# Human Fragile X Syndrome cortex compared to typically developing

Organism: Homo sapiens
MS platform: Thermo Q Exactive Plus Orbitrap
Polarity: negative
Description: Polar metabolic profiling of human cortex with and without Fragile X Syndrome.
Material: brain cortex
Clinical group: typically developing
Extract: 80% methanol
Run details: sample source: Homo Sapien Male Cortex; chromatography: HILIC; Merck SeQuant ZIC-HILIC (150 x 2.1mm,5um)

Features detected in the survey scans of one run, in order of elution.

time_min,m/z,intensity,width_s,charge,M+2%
6.52,220.147,4.1e4,10,-,-
6.52,232.065,3.6e4,17,-,-
6.52,116.066,3.5e4,9,-,-
6.55,366.050,2.1e5,39,-,-
6.55,151.019,2.0e5,6,-,-
6.55,233.078,1.4e5,17,-,-
6.55,116.066,8.3e4,7,-,-
6.55,247.051,4.4e4,12,-,-
6.55,407.057,3.4e4,20,-,-
6.55,135.030,3.2e4,7,-,-
6.55,443.977,3.5e4,19,1,12
6.57,129.018,3.2e5,7,-,-
6.57,151.012,6.2e4,9,-,-
6.57,115.050,3.2e4,7,-,-
6.60,153.029,2.2e5,26,-,-
6.60,187.097,2.2e5,65,1,-
6.60,215.103,1.7e5,29,-,-
6.60,143.045,1.4e5,20,-,-
6.60,226.996,1.2e5,43,-,-
6.60,151.015,9.2e4,14,-,-
6.60,173.056,8.4e4,19,-,-
6.60,117.068,4.6e4,20,-,-
6.60,367.053,3.1e4,25,-,-
6.62,121.028,2.8e5,14,-,-
6.62,151.019,2.8e5,14,-,-
6.62,973.878,2.7e5,20,-,-
6.62,151.030,1.9e5,23,-,-
6.62,151.033,1.0e5,22,-,-
6.62,258.182,7.9e4,23,1,-
6.62,128.071,7.6e4,22,-,-
6.62,151.038,7.5e4,10,-,-
6.62,341.016,4.2e4,12,-,-
6.62,917.983,3.3e4,7,-,-
6.62,168.049,3.3e4,75,-,-
6.62,269.055,3.1e4,13,-,-
6.62,249.055,5.9e4,14,1,-
6.64,154.086,8.9e4,60,-,-
6.64,78.958,5.8e4,13,-,-
6.64,347.024,4.1e4,12,-,-
6.64,308.099,3.2e4,13,-,-
